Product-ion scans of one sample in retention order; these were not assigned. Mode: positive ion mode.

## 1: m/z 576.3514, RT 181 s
MZ,int
302.1493,100
86.0950,42
447.2621,19
404.7308,19
120.0798,18
246.1210,14
375.9605,14
405.7271,13
467.2935,13
138.9180,12
495.2830,12
573.7770,12
90.9755,11
526.6743,11
367.7198,11
292.1296,10
251.1001,10
511.1808,10
129.1034,10
155.0848,10
383.7130,10
391.2296,10

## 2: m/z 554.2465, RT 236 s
MZ,int
554.2456,100
536.2339,12
518.2224,7
537.2349,6
220.9253,4
240.1434,4
341.0848,4
110.0743,3
143.1172,3
266.1234,3
299.1885,3
312.0664,3
164.9276,2
281.0247,2
214.9883,2
461.1899,2
538.2417,2
271.1803,2
432.4420,2
500.2086,2
184.0657,2
208.1393,2

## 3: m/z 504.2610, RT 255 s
MZ,int
504.2610,100
152.1060,7
468.2397,7
214.9214,6
328.0658,6
487.2573,6
354.6779,5
336.9497,5
387.7596,5
136.0740,5
486.2486,5
120.0790,5
429.2398,5
461.9336,5
462.1923,5
99.9849,4
114.0519,4
321.8912,4
314.9871,4
337.2447,4
140.0730,4
368.8925,4

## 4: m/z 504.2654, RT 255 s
MZ,int
504.2617,100
487.2595,7
204.9360,7
315.6696,7
385.0425,7
300.9135,6
281.0843,6
330.7723,5
150.9358,5
163.0372,5
215.1770,5
315.1248,5
99.9836,5
458.2417,5
478.2918,5
254.1227,5
362.8436,5
251.1699,5
347.1048,4
470.3812,4
159.0258,4
224.9396,4

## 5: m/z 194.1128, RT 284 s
MZ,int
135.0442,100
107.0474,31
136.0436,13
154.0741,7
174.1274,6
99.0027,6
84.9574,5
105.0461,5
119.0572,5
194.1109,4

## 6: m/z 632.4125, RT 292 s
MZ,int
355.2637,100
465.2535,29
356.2666,26
447.2430,20
431.2774,18
373.2722,18
483.2635,9
466.2565,8
357.2686,6
337.2501,6
448.2443,5
374.2807,5

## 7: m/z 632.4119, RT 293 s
MZ,int
355.2635,100
465.2523,27
373.2732,24
356.2669,20
447.2422,16
431.2793,10
466.2582,7
448.2445,5
483.2652,4

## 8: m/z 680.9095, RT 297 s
MZ,int
355.2625,100
373.2703,40
356.2685,25
374.2764,17
632.9127,16
465.2535,16
419.7571,12
437.2835,12
623.4024,11
338.2578,11
447.2350,10
245.1531,9
652.3884,9
259.1676,9
410.2558,9
428.2684,7
420.2722,7
632.4093,7
498.2317,7
624.4042,6
428.7696,6
438.7756,6

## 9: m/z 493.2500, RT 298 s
MZ,int
465.2519,100
447.2420,84
431.2721,38
466.2548,34
448.2456,24
483.2595,21
429.2268,19
411.2258,15
432.2831,14
454.2610,11
430.2519,9
449.2622,8
82.9435,7
467.2679,7
259.1678,6
343.1616,6
355.2689,5
433.2810,5
428.2193,4

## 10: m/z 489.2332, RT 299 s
MZ,int
447.2391,100
465.2511,88
431.2778,71
453.2597,55
429.2366,30
483.2552,27
434.2444,26
355.2589,25
455.2824,25
433.2409,24
80.9474,19
454.2491,18
489.2378,18
456.7500,15
469.2435,15
411.2181,14
304.1887,14
420.2296,13
440.7362,13
161.0253,12
213.1426,12
269.1193,11

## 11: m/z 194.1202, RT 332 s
MZ,int
135.0433,100
107.0480,45
136.0459,13
152.0822,13
187.9501,10
112.9906,7
135.0820,7
105.0433,6
93.0431,6
121.0290,5
103.0576,5
85.9442,4

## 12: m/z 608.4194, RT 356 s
MZ,int
357.2791,100
358.2828,25
449.2559,21
431.2483,18
467.2692,10
450.2686,6
468.2721,5
195.1370,5
432.2495,5
275.1963,5
339.2660,5
359.2829,4

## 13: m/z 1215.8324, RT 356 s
MZ,int
823.5394,100
824.5424,49
829.5568,24
437.2651,17
825.5493,12
830.5650,5

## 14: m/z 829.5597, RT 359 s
MZ,int
437.2624,100
437.1942,26
438.2654,22
184.0736,12
415.2812,9
829.5552,8
357.2701,6
438.1964,6
416.2831,4

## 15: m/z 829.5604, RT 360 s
MZ,int
437.2634,100
438.2694,32
437.1943,23
415.2810,15
184.0726,11
438.1983,9
455.2754,7
439.2705,7
433.2862,5
746.9955,4

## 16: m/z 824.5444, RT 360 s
MZ,int
437.2643,100
824.5475,24
449.2561,22
437.1897,22
467.2633,19
415.2835,17
431.2495,17
438.2675,15
450.2781,10
455.2732,8
609.3804,6
628.4048,6
757.5168,6
610.3715,5
627.3719,5
231.1794,5
433.2910,5
189.1240,4
591.4090,4
115.0744,4
416.2987,4

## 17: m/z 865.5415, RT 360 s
MZ,int
473.2411,100
475.2372,47
474.2449,43
437.2684,33
476.2572,11
493.2363,7
519.2943,6
203.1072,6
359.2910,6
358.2861,6
93.0713,5
365.2584,5
459.2379,5
438.2903,5
635.8784,5
104.0519,5
823.5259,5
86.0939,5
842.5044,5
853.9843,5
392.8718,4
830.5313,4

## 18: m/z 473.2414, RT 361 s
MZ,int
415.2850,100
431.2422,55
413.2379,39
80.9474,29
437.2668,29
449.2578,21
416.2811,18
414.2402,12
82.9445,10
433.2883,10
329.1731,9
467.3047,9
140.0636,8
413.7465,8
438.2643,8
453.0944,8
199.0917,8
462.8560,8
355.2698,7
417.2940,7
222.9568,7
395.2243,7

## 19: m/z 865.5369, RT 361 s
MZ,int
473.2370,100
475.2412,42
474.2426,25
437.2626,22
80.9470,19
438.2707,10
437.3473,8
622.3521,6
245.1253,6
851.4779,6
826.5391,6
811.4556,6
245.0857,5
823.5321,5
435.2448,5
147.0737,5
281.1081,5
500.2670,5
704.9583,5
248.1380,5
338.2739,5
449.2617,4

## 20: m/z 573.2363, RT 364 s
MZ,int
437.2595,100
438.2761,44
432.2596,16
370.8263,15
442.8972,11
357.2708,10
466.9173,9
548.1855,9
136.0796,9
218.9940,9
413.2238,9
531.2488,9
154.0843,8
527.1541,8
297.9522,8
115.0829,7
192.0817,7
490.0066,7
364.8918,7
497.2518,7
533.3358,7
534.2065,7

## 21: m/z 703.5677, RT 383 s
MZ,int
184.0723,100
226.9508,59
200.9502,10
662.4065,9
543.3128,8
561.1996,8
86.0926,7
362.9187,7
521.2230,7
701.3491,7
90.9774,7
534.9763,7
83.0592,7
315.1935,6
582.8903,6
343.2143,6
430.9101,6
511.1228,6
511.0000,6
643.9988,6
164.9336,6
370.8405,6

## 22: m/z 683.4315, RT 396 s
MZ,int
683.4357,100
200.9500,11
342.7827,9
244.1652,9
679.9252,8
542.9628,8
289.0619,7
284.2936,7
349.9622,7
361.1963,7
411.0919,7
680.6010,7
407.0048,7
174.9538,6
293.0957,6
311.3030,6
620.4155,6
184.9946,6
446.7181,6
644.6275,6
252.2621,5
273.1435,5

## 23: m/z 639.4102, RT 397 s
MZ,int
639.4113,100
90.9768,24
80.9488,17
158.9642,11
102.1161,9
346.7883,9
119.0460,9
184.0726,8
599.3273,8
279.2206,8
311.3025,8
345.1941,8
535.1855,8
563.3511,8
107.9662,7
226.9427,7
287.1471,7
303.8156,7
621.9907,7
637.1061,7
243.1159,7
429.1303,7

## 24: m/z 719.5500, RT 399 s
MZ,int
184.0739,100
310.9273,65
577.5161,38
174.9554,23
242.9404,22
120.0797,16
185.0663,16
245.0161,13
404.8896,13
133.0839,12
671.1558,12
580.5288,12
716.2946,12
346.7875,11
317.2192,11
377.2431,11
492.8066,11
282.2790,11
716.4392,11
409.0935,10
158.9821,10
241.9837,10

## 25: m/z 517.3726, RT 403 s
MZ,int
517.3719,100
184.8861,9
158.9639,9
167.0590,8
127.0775,7
224.8789,6
242.8479,6
264.8647,6
401.3049,6
128.9572,6
272.1215,6
151.1100,6
297.1841,6
361.2743,6
402.8010,6
336.9220,5
331.1785,5
379.1777,5
417.2918,5
385.2172,5
129.9530,4
399.2130,4

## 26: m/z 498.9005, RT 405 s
MZ,int
158.9639,100
226.9515,74
90.9750,56
496.3313,38
184.8894,21
496.8620,17
360.0781,15
226.9131,14
385.9438,12
247.1254,12
161.1007,12
242.2040,12
497.3365,12
142.9658,11
269.2408,10
341.8342,10
320.8542,10
468.2225,10
118.0757,10
185.8957,9
441.2765,9
386.3014,8

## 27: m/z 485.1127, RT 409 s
MZ,int
485.1081,100
437.2660,45
90.9729,33
346.2538,26
184.8887,18
438.2774,16
283.2740,16
198.2186,15
206.9278,13
228.2328,13
482.3491,12
225.0576,12
394.4402,12
343.2387,11
80.9445,11
111.0471,11
284.2718,11
360.9408,11
483.2965,11
257.2707,10
128.9516,10
212.1637,9

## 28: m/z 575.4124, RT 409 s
MZ,int
575.4131,100
128.9537,20
200.9494,14
568.3626,13
346.7857,11
214.9506,11
413.2442,11
111.0409,11
310.9424,11
437.1923,11
573.8564,10
123.0406,9
315.0964,9
326.9778,9
573.6049,9
252.8701,9
438.2319,9
287.1424,8
339.2070,8
426.7674,8
544.8250,8
473.0601,7

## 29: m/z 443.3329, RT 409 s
MZ,int
443.3328,100
90.9743,19
128.9531,18
396.1854,8
264.2737,8
377.2546,7
156.1724,7
281.0512,7
149.0325,7
441.3082,6
265.1164,6
161.0173,6
341.0050,6
302.8465,6
411.3047,5
121.0988,5
177.1656,5
242.8466,4
284.8133,4

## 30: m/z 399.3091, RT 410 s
MZ,int
399.3107,100
184.0731,18
128.9513,15
224.1404,12
397.2183,10
82.0651,10
250.2401,8
311.2820,8
295.2121,7
126.0507,7
207.0756,7
185.8924,7
113.0945,7
193.1922,7
324.2632,6
383.2896,6
397.3649,5
283.2574,5
315.1701,4

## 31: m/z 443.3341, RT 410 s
MZ,int
443.3326,100
128.9532,10
230.2515,10
428.3185,8
217.0743,7
226.9597,6
440.4561,6
441.3375,6
255.1255,5
397.9613,5
384.1219,5

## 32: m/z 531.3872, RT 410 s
MZ,int
531.3884,100
158.9644,35
283.2629,13
433.3376,12
181.0461,11
329.2008,9
463.2231,9
159.9646,9
528.3346,8
528.5504,8
432.9835,8
123.1128,7
90.9741,7
122.9328,7
185.8896,7
311.2938,7
284.2603,6
380.1664,5
256.2628,5

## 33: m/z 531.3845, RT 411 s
MZ,int
531.3856,100
283.2684,24
158.9661,22
312.3066,19
90.9775,18
200.9515,17
528.5181,16
445.3362,12
189.0235,11
529.3629,10
226.9467,8
514.2698,8
139.1465,8
262.0780,8
513.2808,7
529.5159,7
396.1137,7
404.1799,7
513.1322,7
284.8157,7
529.2253,7
261.1366,6

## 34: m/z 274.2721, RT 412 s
MZ,int
274.2740,100
256.2656,16
254.2575,9
235.1526,8
106.0850,8
161.1337,7
88.0745,7
93.0548,6
123.0898,6
86.0548,6
90.9766,6
208.1763,5
190.9025,5
256.2420,4

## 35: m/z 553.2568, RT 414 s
MZ,int
553.2543,100
550.6307,50
551.6264,20
298.3463,14
264.2666,10
128.9515,7
419.1755,6
282.2589,6
158.9634,5
160.9791,5
437.2587,5
137.1305,4
184.8861,4
140.0679,4
80.9498,4
211.0394,4
254.1003,4
217.0471,4
120.0479,3
278.9431,3
367.2224,3
307.2310,3

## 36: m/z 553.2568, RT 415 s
MZ,int
553.2543,100
550.6278,35
551.6370,19
264.2688,16
437.2610,5
158.9635,5
252.2693,4
282.2722,4
419.1743,3
493.2622,3
405.1864,3
356.0936,3
139.1156,3
439.2810,3
120.9868,2
236.2077,2
297.3401,2
218.9111,2
285.1076,2
299.3018,2
283.2646,2
377.1602,2

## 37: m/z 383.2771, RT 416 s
MZ,int
383.2763,100
184.8882,7
106.9627,7
251.0796,7
337.2708,7
297.2773,7
128.9524,6
381.1867,6
137.0609,6
358.8363,6
329.2166,6
237.2409,6
336.1540,5
341.1997,5
355.1678,5
273.1706,5
131.0155,4

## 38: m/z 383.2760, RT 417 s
MZ,int
383.2760,100
80.9489,12
381.2599,10
339.1369,9
150.9824,8
83.0561,8
149.0706,8
115.0761,7
177.0211,7
272.1746,7
91.0545,7
107.0843,7
90.9759,6
238.1738,6
184.0724,6
137.0533,5
182.8944,5
125.1291,5
366.4077,4
365.3063,4
94.0272,4
219.1348,3

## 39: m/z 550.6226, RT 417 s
MZ,int
550.6293,100
119.0885,7
208.1297,6
520.0751,5
345.2116,5
298.3527,5
548.3607,5
547.5294,5
547.2610,5
181.9469,5
307.1453,4
429.2245,4
213.0161,4
297.8845,4
277.0276,4
329.0640,4
547.5688,4
548.4609,3
548.6161,3
264.2665,3
437.2523,3
532.5335,3

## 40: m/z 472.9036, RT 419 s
MZ,int
471.3311,100
200.9523,98
471.2678,15
345.2454,13
415.2990,13
210.1213,12
471.3786,10
163.0733,10
432.3071,9
221.1096,9
158.9590,8
224.9993,8
310.1387,8
184.8840,8
90.9751,8
405.2019,7
414.3347,7
405.3280,6
470.3392,5

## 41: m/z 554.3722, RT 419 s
MZ,int
554.3743,100
551.6315,43
226.9504,18
264.2688,15
216.9170,15
550.6281,12
552.6425,10
552.5494,9
357.1471,9
90.9738,7
193.1447,7
375.0003,6
420.1932,6
80.9498,6
211.2110,5
256.0231,5
537.4881,5
188.9712,5
265.1021,5
352.1877,5
180.9875,5
158.9665,5

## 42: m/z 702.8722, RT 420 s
MZ,int
226.9513,100
184.0749,52
158.9655,46
90.9752,17
430.9087,10
362.9259,9
226.8775,8
294.9500,6
699.4814,5
182.1757,5
666.0997,5
700.5558,5
87.0985,4
153.0363,4
124.9967,4

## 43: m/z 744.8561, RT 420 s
MZ,int
200.9510,100
336.9270,50
184.0727,37
404.9109,26
605.5503,17
742.5001,15
603.5390,12
252.8803,11
226.9456,9
742.1608,8
606.5557,8
200.9848,8
201.9583,8
173.1158,7
299.0554,7
337.2905,6
429.2610,6
529.4438,6
87.0424,6
741.5618,6
177.1677,5
268.9376,5

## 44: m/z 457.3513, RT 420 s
MZ,int
457.3480,100
184.8903,33
252.8756,19
120.9846,15
331.1854,13
454.7734,12
254.8775,10
134.0028,10
183.0681,10
275.0017,9
252.1408,9
201.1253,8
319.2014,8
384.3224,8
206.9299,8
415.2761,7
219.0325,7
438.4173,7
254.9795,7
203.1282,6
331.1418,6
393.1639,6

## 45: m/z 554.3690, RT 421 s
MZ,int
551.6339,100
554.3685,65
226.9501,63
552.6310,31
216.9293,25
158.9642,21
252.2700,15
90.9754,14
283.2726,12
357.1574,12
282.2828,11
200.9547,11
551.3518,10
144.9805,10
217.1052,10
128.9603,10
419.1903,10
292.9595,10
473.2157,10
552.5375,10
512.3845,9
215.0986,9

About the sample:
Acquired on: maXis
Run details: time: 72 h anaerobic incubation; run type: medium control; method: polar C18 reverse phase, positive ESI, maXis Q-ToF; medium: fecal culture medium with bile salts; strain: Lactobacillus jensenii EX849587VC06; extract: methanol
Study: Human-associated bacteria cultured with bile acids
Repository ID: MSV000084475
